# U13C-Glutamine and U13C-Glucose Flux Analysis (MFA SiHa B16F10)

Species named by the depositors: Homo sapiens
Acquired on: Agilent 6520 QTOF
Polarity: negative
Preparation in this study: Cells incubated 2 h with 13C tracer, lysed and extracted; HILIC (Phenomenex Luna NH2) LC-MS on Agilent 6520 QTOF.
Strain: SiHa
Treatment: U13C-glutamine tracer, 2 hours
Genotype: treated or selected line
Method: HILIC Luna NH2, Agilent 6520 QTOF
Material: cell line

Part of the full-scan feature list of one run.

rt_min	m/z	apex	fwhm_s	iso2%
18.98	254.885	1.7e3	8	-
18.98	416.265	1.2e3	9	-
18.98	459.307	1.1e3	36	-
18.99	249.020	2.0e3	59	-
18.99	332.858	1.4e3	7	-
18.99	395.868	1.1e3	47	-
19.01	208.071	1.2e3	112	-
19.01	312.841	1.1e3	7	-
19.03	983.001	1.4e3	56	-
19.04	134.935	1.5e3	92	-
19.04	193.904	1.4e3	35	-
19.06	252.866	1.2e3	16	-
19.09	195.036	1.4e3	7	-
19.13	380.905	9.9e2	25	-
19.14	352.857	3.0e3	57	-
19.16	348.839	2.0e3	8	-
19.16	195.033	1.6e3	28	-
19.16	354.848	1.3e3	6	-
19.16	271.098	1.3e3	30	-
19.18	312.897	1.4e3	7	-
19.18	233.063	1.1e3	7	-
19.18	459.307	1.0e3	15	-
19.19	368.848	1.2e3	18	-
19.19	196.060	1.2e3	17	-
19.21	417.956	1.6e3	17	-
19.21	254.960	1.5e3	22	-
19.21	304.058	1.3e3	20	-
19.23	214.911	3.0e3	65	-
19.23	433.929	1.7e3	16	-
19.23	146.041	1.5e3	37	-
19.23	325.078	1.2e3	21	-
19.23	866.353	9.9e2	26	-
19.24	214.910	3.3e3	17	-
19.24	172.063	1.7e3	19	-
19.24	424.037	1.4e3	20	-
19.24	414.856	1.0e3	10	-
19.26	286.912	2.4e3	57	-
19.26	254.011	1.3e3	14	-
19.26	288.911	1.0e3	13	-
19.26	128.036	1.0e3	15	-
19.28	216.053	3.0e3	17	-
19.28	380.000	2.5e3	18	-
19.28	288.906	1.1e3	33	-
19.28	284.041	1.0e3	14	-
19.29	308.079	1.5e3	13	-
19.29	311.092	1.3e3	83	-
19.29	193.054	1.2e3	5	-
19.31	238.866	1.0e3	20	-
19.33	350.856	2.0e3	35	-
19.33	271.101	1.2e3	6	-
19.33	371.869	1.0e3	29	-
19.34	353.857	1.1e3	23	-
19.36	276.867	1.0e3	12	-
19.36	404.233	9.8e2	17	-
19.38	176.924	1.8e3	17	-
19.38	372.861	1.0e3	29	-
19.39	359.018	1.6e3	7	-
19.39	447.275	1.5e3	188	-
19.39	177.039	1.4e3	44	-
19.39	368.853	1.3e3	18	-
19.39	247.047	1.1e3	10	-
19.39	235.182	1.0e3	11	-
19.39	318.890	1.0e3	5	-
19.41	364.886	9.7e2	26	-
19.43	412.821	1.8e3	41	-
19.43	211.078	9.8e2	8	-
19.46	330.899	2.7e3	67	-
19.46	308.882	1.5e3	12	-
19.48	376.943	1.9e3	21	-
19.48	368.804	1.5e3	83	-
19.48	235.180	1.0e3	38	-
19.49	374.853	1.4e3	62	-
19.49	233.046	1.4e3	23	-
19.49	312.841	1.4e3	16	-
19.53	176.927	1.8e3	15	-
19.53	285.046	1.4e3	23	-
19.53	193.903	1.1e3	31	-
19.53	318.148	1.0e3	31	-
19.54	254.890	1.6e3	8	-
19.54	332.860	1.5e3	13	-
19.54	318.885	1.0e3	11	-
19.58	174.058	2.0e3	260	-
19.58	271.098	1.5e3	22	-
19.58	211.077	1.0e3	13	-
19.59	312.981	1.2e3	18	-
19.59	247.047	1.1e3	38	-
19.61	308.886	1.6e3	9	-
19.61	475.303	1.1e3	67	-
19.63	255.236	1.1e3	11	-
19.64	150.944	2.4e3	59	-
19.64	193.055	1.3e3	18	-
19.64	364.803	1.1e3	64	-
19.66	312.897	1.6e3	9	-
19.66	259.925	1.3e3	10	-
19.66	459.309	1.1e3	31	-
19.68	253.023	1.8e3	9	-
19.68	312.887	1.8e3	7	-
19.69	368.854	1.3e3	5	-
19.69	252.862	1.2e3	13	-
19.69	314.885	1.0e3	15	-
19.71	433.294	2.2e3	296	-
19.71	479.972	2.1e3	23	-
19.71	250.873	1.2e3	5	-
19.71	175.959	1.0e3	9	-
19.73	248.972	1.9e3	100	-
19.73	254.959	1.4e3	37	-
19.73	416.269	1.3e3	67	-
19.74	253.020	2.2e3	80	-
19.76	271.881	1.9e3	124	-
19.76	414.865	1.8e3	35	-
19.76	461.294	9.9e2	15	-
19.78	211.914	1.9e3	99	-
19.78	157.123	1.2e3	41	-
19.79	276.868	1.2e3	13	-
19.81	456.837	1.3e3	7	-
19.81	204.913	1.1e3	25	-
19.83	372.040	1.4e3	24	-
19.83	271.095	1.2e3	7	-
19.84	330.899	2.5e3	28	-
19.84	983.000	1.4e3	75	-
19.89	330.845	2.1e3	53	-
19.89	252.866	1.1e3	19	-
19.89	271.098	1.1e3	44	-
19.89	578.814	9.9e2	13	-
19.89	475.307	9.8e2	10	-
19.91	348.842	1.9e3	40	-
19.91	249.021	1.9e3	17	-
19.91	449.290	1.8e3	126	-
19.91	744.083	1.3e3	27	-
19.93	475.301	1.2e3	9	-
19.93	193.906	1.1e3	9	-
19.93	168.965	1.0e3	7	-
19.94	390.518	1.2e3	11	-
19.94	432.264	1.0e3	114	-
19.96	254.893	1.4e3	22	-
19.96	255.233	1.1e3	19	-
19.98	456.831	1.6e3	19	-
19.98	382.547	1.5e3	23	-
19.98	146.041	9.8e2	35	-
19.99	192.950	2.4e3	46	-
19.99	348.850	1.7e3	20	-
19.99	211.079	1.0e3	7	-
20.01	364.891	1.2e3	27	-
20.03	413.858	1.1e3	7	-
20.03	230.907	1.0e3	32	-
20.06	176.978	1.7e3	47	-
20.06	249.018	1.6e3	18	-
20.06	423.995	1.1e3	12	-
20.08	541.922	1.7e3	15	-
20.08	176.982	1.7e3	10	-
20.09	288.909	2.0e3	21	-
20.09	557.888	1.9e3	23	-
20.11	374.857	1.4e3	21	-
20.11	254.953	1.1e3	12	-
20.13	320.062	2.0e3	22	-
20.13	322.046	1.8e3	24	-
20.14	503.962	2.8e3	13	-
20.14	151.062	1.2e3	9	-
20.14	177.032	1.1e3	14	-
20.16	208.934	2.3e3	27	-
20.16	195.032	2.3e3	156	-
20.16	176.926	2.1e3	61	-
20.16	379.912	1.2e3	6	-
20.16	382.545	1.0e3	6	-
20.18	356.850	1.5e3	28	-
20.18	475.300	1.0e3	7	-
20.19	956.975	1.3e3	283	-
20.19	525.927	1.1e3	10	-
20.19	656.790	1.0e3	6	-
20.21	272.089	2.2e3	37	-
20.21	264.007	2.0e3	11	-
20.21	455.834	1.3e3	10	-
20.21	594.780	1.3e3	15	-
20.21	255.233	1.1e3	15	-
20.21	299.957	1.0e3	20	-
20.23	403.999	2.9e3	29	-
20.23	693.725	2.0e3	23	-
20.24	413.875	1.6e3	12	-
20.24	379.908	1.0e3	7	-
20.26	480.975	3.3e3	28	-
20.26	503.981	2.8e3	6	-
20.26	564.918	1.3e3	23	-
20.26	449.287	1.3e3	22	-
20.26	699.866	1.1e3	13	-
20.28	583.924	1.8e3	9	-
20.28	384.984	1.7e3	30	-
20.28	405.002	1.5e3	10	-
20.28	567.925	1.3e3	9	-
20.28	514.947	1.2e3	133	-
20.28	290.958	1.1e3	16	-
20.28	210.994	9.8e2	16	-
20.29	596.825	2.3e3	40	-
20.29	524.438	2.3e3	25	-
20.29	251.960	1.8e3	10	-
20.29	543.418	1.5e3	24	-
20.29	525.939	1.4e3	23	-
20.31	505.459	2.9e3	22	-
20.31	523.928	2.6e3	26	-
20.31	406.004	1.9e3	28	-
20.31	264.003	1.6e3	8	-
